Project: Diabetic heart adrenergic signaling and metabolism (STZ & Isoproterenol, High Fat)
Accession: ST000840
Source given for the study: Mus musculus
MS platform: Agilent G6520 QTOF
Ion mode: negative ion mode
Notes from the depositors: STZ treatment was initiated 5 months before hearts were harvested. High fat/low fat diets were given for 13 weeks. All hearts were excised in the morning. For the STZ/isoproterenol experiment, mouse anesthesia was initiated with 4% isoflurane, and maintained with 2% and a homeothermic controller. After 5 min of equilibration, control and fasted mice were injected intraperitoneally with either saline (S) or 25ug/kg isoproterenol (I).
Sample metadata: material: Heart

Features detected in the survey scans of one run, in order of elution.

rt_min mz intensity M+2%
9.87 433.291 7.0e2 -
9.89 289.065 1.4e3 -
9.89 170.833 8.9e2 -
9.89 326.034 7.4e2 -
9.92 347.088 8.4e2 -
9.97 421.227 9.7e2 -
9.97 1159.991 9.1e2 -
9.97 198.956 8.9e2 -
9.99 347.094 1.0e3 -
9.99 176.901 9.5e2 -
9.99 261.058 8.4e2 -
9.99 272.886 6.9e2 -
10.00 250.836 8.2e2 -
10.02 327.031 1.5e3 -
10.02 152.885 1.4e3 -
10.02 288.911 1.3e3 -
10.02 150.887 1.2e3 -
10.02 132.869 1.1e3 -
10.02 268.801 1.0e3 -
10.02 270.799 8.3e2 -
10.02 316.066 7.4e2 -
10.04 94.926 1.4e3 -
10.04 199.806 1.2e3 -
10.04 135.896 1.1e3 -
10.05 160.843 1.5e3 -
10.05 234.928 8.5e2 -
10.05 272.882 8.1e2 -
10.07 329.095 9.7e2 -
10.07 159.846 8.4e2 -
10.07 487.276 7.1e2 -
10.10 258.849 1.4e3 -
10.12 238.886 1.2e3 -
10.12 174.060 1.1e3 -
10.12 347.091 9.2e2 -
10.13 250.982 7.7e2 -
10.17 181.001 7.0e2 -
10.18 326.029 8.2e2 -
10.20 211.080 1.5e3 -
10.20 275.107 9.7e2 -
10.20 138.943 7.9e2 -
10.22 240.882 7.9e2 -
10.22 230.918 7.0e2 -
10.23 263.006 7.0e2 -
10.25 288.909 8.4e2 -
10.25 240.884 8.3e2 -
10.25 248.897 7.0e2 -
10.27 198.958 1.0e3 -
10.27 174.062 1.0e3 -
10.28 304.858 1.0e3 -
10.28 406.160 1.0e3 -
10.28 248.047 9.4e2 -
10.28 444.141 9.0e2 -
10.28 164.980 8.5e2 -
10.32 146.032 7.2e2 -
10.32 638.208 6.9e2 -
10.33 288.069 7.4e2 -
10.35 228.933 1.2e3 -
10.35 177.041 1.1e3 -
10.35 235.002 7.3e2 -
10.37 461.278 7.0e2 -
10.38 938.994 7.8e2 -
10.40 487.281 1.1e3 -
10.40 138.940 7.3e2 -
10.40 288.902 7.3e2 -
10.40 120.037 6.9e2 -
10.42 392.293 7.3e2 -
10.42 673.362 7.0e2 -
10.45 174.060 1.2e3 -
10.45 291.099 7.4e2 -
10.45 304.064 6.9e2 -
10.48 331.270 1.5e3 -
10.48 275.106 9.9e2 -
10.48 263.005 8.0e2 -
10.52 388.138 9.6e2 -
10.52 248.897 7.2e2 -
10.53 256.852 1.0e3 -
10.53 465.146 7.3e2 -
10.55 200.889 1.0e3 -
10.55 447.272 9.1e2 -
10.57 444.140 8.2e2 -
10.57 193.058 7.6e2 -
10.58 636.213 1.5e3 -
10.58 432.259 9.0e2 -
10.58 256.855 8.9e2 -
10.60 285.100 1.2e3 -
10.63 304.064 7.8e2 -
10.67 204.914 7.8e2 -
10.68 199.806 9.1e2 -
10.68 176.898 7.8e2 -
10.68 389.127 7.4e2 -
10.70 258.922 1.0e3 -
10.73 438.098 1.2e3 -
10.73 520.115 7.1e2 -
10.73 256.852 6.9e2 -
10.75 261.058 9.4e2 -
10.78 515.282 1.0e3 -
10.78 489.274 8.0e2 -
10.80 326.032 9.7e2 -
10.80 404.232 6.9e2 -
10.83 489.280 7.4e2 -
